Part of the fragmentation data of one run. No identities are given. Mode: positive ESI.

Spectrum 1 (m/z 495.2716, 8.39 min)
	495.2716,999
	466.2564,32
	383.1534,24
	245.0769,21
	242.1031,81
	234.0486,34
	157.0588,33

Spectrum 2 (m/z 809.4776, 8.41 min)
	809.4798,594
	807.5736,102
	807.4628,999
	709.4518,68
	559.2805,100
	543.2834,126
	507.2523,129
	505.2387,78
	492.2654,78
	491.2615,268
	243.0853,94
	161.0965,69
	157.0573,87
	135.1165,72

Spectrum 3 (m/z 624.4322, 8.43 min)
	624.4287,127
	622.4065,101
	622.0296,999
	606.4073,137
	605.4180,102
	540.0057,125
	408.2551,179
	393.9712,116
	354.2173,235
	337.1936,126
	307.2251,109
	268.9901,103
	198.1540,139
	131.0881,105

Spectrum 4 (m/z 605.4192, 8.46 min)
	603.4437,999
	602.4878,120
	589.3289,97
	588.4971,133
	559.2295,140
	521.2560,99
	477.2198,92
	476.2215,93
	347.2239,111
	293.2076,164
	289.1913,98
	288.2329,128
	193.1243,95
	145.1003,105

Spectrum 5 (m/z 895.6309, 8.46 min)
	895.6332,999
	893.4899,90
	892.6760,110
	892.5535,69
	891.6760,206
	509.3605,65
	460.2613,91
	438.2957,177
	437.2870,393
	384.2096,85
	331.2113,54
	289.1981,80
	221.1909,112
	219.1548,86

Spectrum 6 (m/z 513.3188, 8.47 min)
	513.3188,999
	511.3007,202
	510.2847,47
	494.4102,14
	298.0476,12
	272.2734,17
	271.2575,19
	233.1893,12
	157.0863,20
	141.0583,12

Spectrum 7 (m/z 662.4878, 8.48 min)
	662.4888,999
	660.4577,119
	660.4234,67
	660.3436,64
	659.4336,93
	644.4274,72
	369.2070,77
	307.2271,83
	161.1481,60
	155.0840,57
	147.1160,171
	143.0856,96
	133.0969,61
	117.0928,57

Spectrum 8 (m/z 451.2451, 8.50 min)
	451.2447,999
	449.3573,35
	449.2986,34
	448.3045,50
	283.2641,85
	239.1526,40
	188.0607,34
	159.1117,40

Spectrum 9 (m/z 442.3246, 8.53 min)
	425.3161,54
	424.3662,51
	424.3136,361
	423.3102,999
	341.2957,40
	340.2918,210
	339.2898,897
	265.2521,117
	177.0751,57
	159.0649,82
	142.0570,48
	141.0550,334
	121.1006,46

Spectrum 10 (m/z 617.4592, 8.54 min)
	617.4596,999
	615.3527,49
	615.2548,25
	587.3887,22
	541.2478,31
	540.2479,87
	539.2426,117
	510.2000,34
	477.9958,31
	393.9612,34
	348.2278,30
	347.2220,30
	335.2234,35

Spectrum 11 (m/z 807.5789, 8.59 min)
	807.5797,999
	805.4196,79
	804.6400,79
	803.6218,58
	803.4072,66
	543.2979,66
	491.2566,178
	339.1907,90
	318.2621,58
	275.1996,67
	188.0537,63
	175.1329,67
	159.1169,70
	123.0799,90

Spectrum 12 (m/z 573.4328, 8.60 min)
	573.4336,999
	571.4092,40
	571.3165,39
	570.4048,31
	401.3090,27
	376.2286,40
	369.2472,33
	299.1998,31
	298.1669,26
	295.2356,29
	277.2176,34
	193.1203,27
	149.1279,25
	121.1016,39

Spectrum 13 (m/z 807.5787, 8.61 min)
	807.5810,999
	805.5013,80
	805.4558,75
	804.6276,71
	803.6182,72
	505.2319,53
	491.2637,60
	347.2250,73
	307.2250,64
	233.1729,61
	227.1213,54
	226.2165,86
	195.1183,57
	175.1345,50

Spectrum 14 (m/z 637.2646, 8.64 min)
	637.2657,999
	635.4174,96
	563.2202,93
	552.2711,115
	551.2609,305
	550.2549,356
	537.2488,72
	523.2264,59
	501.2255,71
	493.2577,106
	492.2454,64
	491.2428,210
	479.2417,68
	147.1149,66

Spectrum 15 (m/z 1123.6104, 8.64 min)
	1123.6106,999
	1064.5868,55
	1063.5746,60
	686.3353,49
	574.2563,67
	573.2447,111
	540.3952,40
	535.3330,41
	513.3349,50

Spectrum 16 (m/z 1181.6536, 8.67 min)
	1181.6552,999
	1178.6696,36
	1123.6482,53
	1122.6251,55
	1121.6198,39
	1061.6210,31
	686.3304,72
	623.3781,34
	573.2480,48
	571.3622,45
	221.1838,45

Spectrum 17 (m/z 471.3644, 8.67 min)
	471.3653,999
	469.3359,94
	469.2910,136
	469.2614,56
	455.3397,50
	391.3412,46
	375.2211,51
	307.2269,53
	197.1011,47
	188.0498,56
	173.1351,52
	117.0682,112
	109.1016,57
	93.0679,73

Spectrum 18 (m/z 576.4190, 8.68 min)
	576.4193,965
	574.4343,199
	573.4329,272
	354.2193,117
	338.1983,125
	337.1941,605
	309.1992,70
	297.1825,47
	296.1866,140
	295.1840,999
	277.1734,53
	264.1399,103
	197.1651,82
	155.1543,58

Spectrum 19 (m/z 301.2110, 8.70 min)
	301.2115,373
	277.2695,43
	276.2603,231
	275.2558,60
	259.2535,88
	258.2502,999
	257.2463,246
	240.2410,115
	239.2356,67
	212.2473,56
	201.1902,51
	159.1116,43
	146.1261,47
	109.1000,98

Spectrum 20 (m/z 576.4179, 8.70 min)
	576.4191,994
	574.4363,679
	573.4341,999
	573.3372,87
	354.2198,179
	339.1916,105
	338.1974,245
	337.1949,763
	297.1798,137
	296.1869,262
	295.1841,921
	264.1419,98
	155.1528,90
	134.0956,82

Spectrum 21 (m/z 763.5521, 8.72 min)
	763.5526,999
	761.5986,106
	761.4814,157
	760.4612,64
	759.6004,50
	759.4869,61
	391.2463,48
	309.2499,51
	303.2403,52
	261.2253,47
	177.1613,62
	171.1150,54
	129.0706,49
	107.0871,53

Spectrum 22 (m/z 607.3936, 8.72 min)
	607.3879,999
	605.3819,841
	604.3616,315
	589.4992,288
	588.4907,403
	564.1606,339
	551.2607,709
	550.2578,907
	477.2319,496
	463.2050,490
	435.2156,430
	309.2779,690
	210.1094,349
	159.1156,324

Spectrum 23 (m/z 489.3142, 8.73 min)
	489.3164,999
	487.3704,148
	487.3312,53
	486.3592,70
	486.2867,58
	469.3489,53
	450.2461,49
	333.2805,78
	315.2704,61
	249.1804,49
	231.1241,68
	186.1385,76
	133.1023,74
	91.0572,50

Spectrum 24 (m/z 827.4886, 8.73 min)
	827.4883,999
	825.4711,435
	824.5184,109
	824.4556,127
	823.5236,138
	781.4468,164
	739.4017,140
	685.3569,151
	657.3565,135
	491.2603,184
	315.1056,102
	301.0833,126
	243.0794,161
	185.0378,137

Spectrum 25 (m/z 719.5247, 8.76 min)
	719.5265,999
	717.4639,129
	715.5681,78
	715.4387,55
	421.2433,56
	400.2456,52
	347.2228,47
	300.1543,59
	241.1398,52
	235.0989,53
	217.0888,50
	184.8985,52
	149.0215,52
	107.0829,58

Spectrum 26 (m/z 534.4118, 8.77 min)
	534.4124,999
	531.4075,124
	531.3688,85
	517.2350,57
	516.2380,220
	515.2447,102
	500.2124,68
	490.3013,67
	471.2501,60
	369.2685,65
	294.2065,91
	293.2099,65
	264.1921,157
	107.0850,73

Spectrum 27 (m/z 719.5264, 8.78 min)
	719.5268,999
	717.5074,56
	717.4611,57
	717.3714,38
	715.5739,82
	704.2809,43
	703.2726,73
	401.2507,39
	383.1142,50
	360.1816,55
	289.1789,39
	217.0806,35
	147.1188,40
	135.1152,38

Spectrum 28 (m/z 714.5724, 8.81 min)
	714.5712,478
	712.4433,120
	712.3647,999
	711.5436,82
	711.4529,122
	697.4322,95
	649.4301,81
	648.4200,278
	465.3802,83
	359.1779,140
	358.1933,193
	271.2617,77
	177.1116,103
	161.1174,91

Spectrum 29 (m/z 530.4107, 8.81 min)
	530.4133,999
	528.3954,87
	527.3872,103
	515.2455,299
	505.2580,179
	486.2032,78
	476.2188,67
	475.2431,64
	474.2381,130
	473.2350,79
	461.2665,174
	460.2277,55
	445.2272,58
	254.1040,73

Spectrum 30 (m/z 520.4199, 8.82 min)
	507.4261,58
	504.3899,74
	503.3873,126
	315.2847,85
	311.2842,50
	310.2824,197
	309.2791,999
	133.1002,50

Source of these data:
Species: Cyanobacteria
MS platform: maXis
Project: Cyanobacteria Plate 32 33 34
